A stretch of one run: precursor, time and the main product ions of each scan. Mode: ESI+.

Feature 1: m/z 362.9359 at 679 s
# >25%
123.0424 / 158.9644 / 226.9515 / 361.1672 / 361.1888 / 361.2694
# 5-25%
133.0629 / 165.0517 / 170.1678 / 180.1020 / 198.2210 / 222.1079 / 235.0938 / 249.1282 / 249.1955 / 251.0967 / 289.0092 / 304.1789

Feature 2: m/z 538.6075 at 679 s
# >25%
284.2942 / 536.5784
# 5-25%
121.1050 / 135.0031 / 183.0683 / 218.0775 / 233.1577 / 251.1345 / 254.2829 / 264.2704 / 282.3145 / 284.7113 / 478.7607 / 481.3642 / 492.5529 / 495.2614 / 518.5396 / 535.3578

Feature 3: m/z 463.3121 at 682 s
# >25%
164.1112 / 203.0392 / 207.1064 / 263.1589 / 279.1542 / 291.1521 / 293.1353 / 293.1708 / 323.2415 / 349.1620 / 378.2040 / 389.2478 / 401.1942 / 403.2779 / 404.2897 / 461.2660 / 461.3154 / 461.3518

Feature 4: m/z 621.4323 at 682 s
# >25%
114.8623 / 158.9610 / 183.1386 / 216.9193 / 226.9501 / 267.1550 / 282.3169 / 307.1232 / 317.2047 / 321.2051 / 393.1975 / 472.3466 / 516.4531 / 520.5883 / 562.3912 / 618.5416 / 619.3816 / 619.4707

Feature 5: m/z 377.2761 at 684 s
# >25%
375.2442
# 5-25%
107.9620 / 123.0735 / 175.0341 / 189.0546 / 204.0927 / 219.0989 / 241.1081 / 265.1192 / 279.0844 / 282.2152 / 306.2100 / 309.1565 / 317.1697 / 319.2018 / 348.0360 / 360.2524 / 375.0984

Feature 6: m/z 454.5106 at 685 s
# >25%
105.0679 / 109.1067 / 134.1100 / 149.1381 / 180.9931 / 230.2509 / 240.2629 / 254.2822 / 258.2817 / 259.0525 / 261.0392 / 268.3000 / 282.3174 / 294.3161 / 388.2686 / 395.2254 / 436.4889 / 437.4906

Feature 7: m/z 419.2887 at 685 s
# >25%
138.8884 / 164.1216 / 193.1103 / 248.0966 / 263.1562 / 278.1414 / 307.1202 / 321.1700 / 331.2385 / 333.0194 / 361.1991 / 363.1763 / 405.2675 / 416.4353 / 417.2559 / 417.2958 / 417.3392 / 417.4341

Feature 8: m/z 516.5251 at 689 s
# >25%
158.9678 / 163.0648 / 167.0357 / 193.0877 / 207.1005 / 243.9457 / 269.1331 / 277.1756 / 307.1195 / 363.3537 / 427.3932 / 429.3833 / 445.3282 / 450.3910 / 458.4148 / 513.3624 / 513.4150 / 514.5347

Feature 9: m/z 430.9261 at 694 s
# >25%
90.9837 / 125.0214 / 144.0527 / 158.8198 / 158.9619 / 159.0456 / 193.0759 / 205.1765 / 226.9439 / 306.2225 / 335.2111 / 345.2885 / 367.1928 / 373.2372 / 388.2740 / 402.7366 / 415.2949 / 429.3117

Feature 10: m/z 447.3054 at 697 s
# >25%
107.9641 / 136.1587 / 153.0683 / 158.9644 / 162.9747 / 253.0912 / 276.0648 / 319.1856 / 332.2033 / 333.0164 / 348.0519 / 371.3735 / 375.1688 / 397.4248 / 424.4821 / 444.4813 / 445.2643 / 445.3277

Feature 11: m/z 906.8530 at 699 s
# >25%
158.9607 / 226.9489 / 362.9278 / 429.0839 / 430.9097 / 522.5992 / 523.5994 / 566.8918 / 634.8823 / 904.6111
# 5-25%
243.1210 / 357.0564 / 498.9006 / 559.4393 / 651.2335 / 770.8717 / 903.5751 / 903.5905

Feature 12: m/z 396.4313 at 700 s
# >25%
97.0992 / 121.1141 / 123.1188 / 130.1225 / 130.1566 / 132.8704 / 195.0760 / 201.1267 / 226.9936 / 284.3015 / 284.3258 / 285.2898 / 286.3059 / 297.1326 / 298.3088 / 309.1707 / 394.1732 / 394.3279

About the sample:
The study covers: Acropora, Porites
MS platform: maXis
Preparation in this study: Tissue discs extracted in 70% methanol/30% water; Bruker maXis qTOF, water-acetonitrile gradient with 0.1% formic acid, 0.5 ml/min, positive mode data-dependent MS/MS.
Material: coral or algae tissue disc
Transect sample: D
Method: maXis qTOF positive mode
Extract: 70% methanol
Setting: Vostok island
Project: Southern Line Islands Coral Interactions metabolome
Accession: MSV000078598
